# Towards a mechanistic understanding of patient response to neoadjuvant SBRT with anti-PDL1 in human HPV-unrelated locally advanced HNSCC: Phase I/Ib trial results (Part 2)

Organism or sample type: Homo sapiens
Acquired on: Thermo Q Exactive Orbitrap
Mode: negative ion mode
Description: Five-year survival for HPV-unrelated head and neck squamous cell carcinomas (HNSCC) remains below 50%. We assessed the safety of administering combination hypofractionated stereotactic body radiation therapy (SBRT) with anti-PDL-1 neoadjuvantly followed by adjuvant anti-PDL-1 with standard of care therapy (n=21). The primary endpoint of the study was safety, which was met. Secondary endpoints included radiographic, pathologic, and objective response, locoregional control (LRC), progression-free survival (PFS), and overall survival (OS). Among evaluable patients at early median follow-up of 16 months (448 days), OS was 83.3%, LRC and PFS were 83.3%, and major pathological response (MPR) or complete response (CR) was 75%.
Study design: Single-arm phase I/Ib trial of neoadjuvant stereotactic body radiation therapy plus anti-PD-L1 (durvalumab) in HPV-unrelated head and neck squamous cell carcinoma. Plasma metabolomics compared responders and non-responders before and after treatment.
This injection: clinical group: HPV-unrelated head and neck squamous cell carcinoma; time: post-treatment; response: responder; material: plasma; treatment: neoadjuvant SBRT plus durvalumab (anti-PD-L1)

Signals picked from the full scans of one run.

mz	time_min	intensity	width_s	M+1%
360.869	0.79	2.4e4	2	-
320.901	0.79	2.2e4	2	-
372.893	0.79	1.9e4	3	-
236.922	0.79	1.6e4	2	-
406.917	0.79	1.4e4	2	-
114.979	0.80	8.6e4	6	-
144.953	0.80	4.5e4	4	-
142.948	0.80	2.8e4	5	-
392.902	0.80	1.9e4	2	-
258.942	0.81	1.6e5	3	-
248.939	0.81	1.4e5	4	-
274.916	0.81	1.3e5	3	-
272.901	0.81	1.3e5	4	-
208.920	0.81	1.0e5	4	-
92.927	0.81	8.9e4	6	-
250.898	0.81	7.1e4	4	-
340.888	0.81	6.9e4	3	-
272.958	0.81	6.0e4	4	-
224.895	0.81	6.0e4	4	-
71.012	0.81	5.8e4	16	-
342.904	0.81	5.7e4	3	-
94.924	0.81	5.5e4	6	-
296.919	0.81	5.1e4	3	-
318.885	0.81	5.1e4	3	-
290.890	0.81	5.1e4	3	-
324.914	0.81	4.8e4	3	-
288.932	0.81	4.6e4	3	-
230.947	0.81	4.4e4	4	-
248.913	0.81	4.0e4	3	-
264.914	0.81	3.3e4	3	-
356.862	0.81	3.3e4	3	-
264.887	0.81	3.3e4	3	-
408.875	0.81	2.9e4	3	-
354.904	0.81	2.8e4	3	-
210.918	0.81	2.7e4	3	-
380.880	0.81	2.6e4	3	-
226.892	0.81	2.5e4	3	-
358.878	0.81	2.5e4	3	-
176.983	0.81	2.5e4	12	-
330.859	0.81	2.2e4	2	-
338.930	0.81	2.2e4	3	-
364.906	0.81	2.1e4	2	-
115.000	0.81	2.1e4	9	-
226.931	0.81	2.0e4	4	-
422.891	0.81	1.9e4	3	-
304.906	0.81	1.8e4	4	-
394.839	0.81	1.8e4	3	-
424.850	0.81	1.7e4	3	-
120.947	0.81	1.7e4	3	-
332.875	0.81	1.7e4	2	-
396.854	0.81	1.7e4	2	-
246.921	0.81	1.7e4	4	-
316.901	0.81	1.5e4	2	-
200.889	0.81	1.4e4	5	-
161.099	0.81	1.3e4	13	-
438.865	0.81	1.3e4	2	-
184.949	0.81	1.1e4	12	-
108.901	0.81	1.0e4	14	-
204.970	0.82	1.1e5	4	-
180.925	0.82	1.1e5	5	-
100.963	0.82	9.7e4	12	-
256.927	0.82	8.2e4	4	-
166.935	0.82	6.4e4	5	-
118.950	0.82	6.3e4	5	-
312.893	0.82	6.0e4	3	-
288.875	0.82	6.0e4	4	-
222.902	0.82	5.1e4	4	-
150.961	0.82	5.1e4	5	-
144.974	0.82	4.7e4	4	-
246.898	0.82	3.9e4	4	-
270.942	0.82	3.7e4	4	-
160.948	0.82	3.7e4	5	-
302.864	0.82	3.5e4	4	-
222.936	0.82	3.3e4	5	-
182.922	0.82	3.2e4	5	-
164.977	0.82	3.1e4	5	-
220.918	0.82	3.0e4	4	-
268.924	0.82	2.9e4	4	-
186.938	0.82	2.8e4	5	-
286.890	0.82	2.8e4	3	-
278.846	0.82	2.8e4	4	-
238.910	0.82	2.8e4	4	-
378.865	0.82	2.8e4	3	-
328.867	0.82	2.7e4	4	-
334.896	0.82	2.5e4	3	-
198.897	0.82	2.4e4	7	-
200.954	0.82	2.3e4	12	-
326.909	0.82	2.3e4	4	-
134.924	0.82	2.3e4	7	-
198.892	0.82	2.1e4	5	-
192.949	0.82	2.0e4	3	-
368.835	0.82	1.9e4	3	-
278.904	0.82	1.8e4	4	-
212.873	0.82	1.8e4	8	-
302.890	0.82	1.8e4	4	-
176.975	0.82	1.6e4	2	-
262.929	0.82	1.6e4	4	-
362.892	0.82	1.5e4	3	-
236.892	0.82	1.5e4	3	-
214.866	0.82	1.4e4	10	-
314.885	0.82	1.4e4	3	-
202.912	0.82	1.2e4	5	-
366.985	0.82	1.2e4	10	-
409.975	0.82	1.2e4	4	-
244.905	0.83	1.4e5	4	-
204.913	0.83	1.3e5	7	-
178.933	0.83	1.3e5	4	-
228.931	0.83	1.2e5	4	-
188.938	0.83	1.1e5	5	-
196.899	0.83	7.1e4	8	-
74.960	0.83	6.4e4	12	-
310.878	0.83	6.0e4	4	-
262.872	0.83	5.4e4	4	-
286.916	0.83	4.1e4	4	-
350.870	0.83	3.7e4	4	-
294.904	0.83	2.9e4	4	-
264.869	0.83	2.2e4	4	-
366.844	0.83	2.1e4	3	-
318.838	0.83	1.8e4	3	-
156.964	0.83	1.8e4	11	-
432.815	0.83	1.8e4	3	-
254.858	0.83	1.6e4	4	-
216.928	0.83	1.5e4	11	-
138.998	0.83	1.3e4	8	-
132.922	0.83	1.3e4	5	-
222.884	0.83	1.1e4	11	-
202.952	0.83	9.5e3	2	-
220.887	0.83	7.6e4	8	-
260.880	0.83	5.8e4	4	-
326.851	0.83	4.2e4	4	-
416.842	0.83	2.5e4	3	-
240.889	0.83	2.2e4	5	-
224.915	0.83	1.8e4	6	-
288.896	0.83	1.5e4	4	-
156.924	0.83	1.1e4	13	-
342.825	0.83	1.1e4	2	-
180.951	0.84	3.6e4	9	-
168.972	0.84	1.9e4	5	-
194.907	0.84	1.5e4	4	-
280.843	0.84	1.2e4	4	-
236.861	0.84	1.1e4	5	-
174.917	0.84	1.1e4	9	-
304.869	0.84	7.6e3	2	-
100.984	0.85	1.4e5	12	-
116.958	0.85	8.2e4	11	-
122.966	0.85	7.1e4	10	-
166.956	0.85	4.3e4	7	-
182.930	0.85	4.0e4	10	-
138.940	0.85	3.2e4	10	-
158.943	0.85	2.6e4	10	-
156.907	0.85	1.6e4	10	-
182.988	0.86	3.0e4	8	-
136.961	0.86	1.7e4	10	-
131.034	0.86	7.0e3	4	-
140.977	0.87	9.1e3	4	-
135.030	0.88	8.0e4	2	-
202.048	0.88	5.4e4	2	-
248.054	0.88	3.6e4	2	-
218.022	0.88	1.9e4	2	-
238.025	0.88	1.4e4	2	-
184.967	0.88	1.4e4	7	-
151.025	0.88	1.1e4	2	-
170.079	0.88	7.7e4	3	-
214.048	0.88	4.6e4	2	-
212.090	0.88	4.6e4	2	-
238.067	0.88	3.8e4	2	-
188.045	0.88	3.2e4	2	-
383.987	0.88	2.4e4	11	-
243.062	0.88	2.2e4	5	-
214.069	0.88	1.9e4	3	-
197.067	0.88	1.6e4	6	-
228.064	0.88	9.7e3	2	-
258.015	0.88	8.5e3	2	-
186.113	0.89	4.3e4	8	-
164.894	0.89	1.9e4	55	-
161.893	0.89	1.8e4	56	-
349.005	0.89	1.6e4	28	-
385.957	0.89	1.6e4	11	-
156.954	0.89	1.1e4	11	-
330.034	0.89	6.3e3	3	-
399.961	0.89	5.8e3	5	-
154.927	0.90	3.3e4	16	-
90.934	0.90	2.5e4	8	-
76.957	0.90	2.4e4	13	-
118.941	0.90	9.6e3	14	-
140.932	0.90	8.9e3	8	-
92.931	0.90	7.8e3	6	-
172.928	0.90	6.7e3	5	-
134.972	0.91	3.2e4	18	-
156.894	0.91	2.8e4	57	-
72.968	0.91	1.7e4	9	-
143.914	0.91	1.1e4	13	-
178.902	0.91	8.7e3	11	-
140.009	0.91	6.9e3	19	-
123.979	0.91	6.3e3	5	-
132.922	0.92	1.2e4	11	-
156.920	0.92	1.2e4	13	-
171.498	0.92	9.5e3	10	-
132.944	0.92	7.7e3	7	-
119.060	0.92	6.9e3	4	-
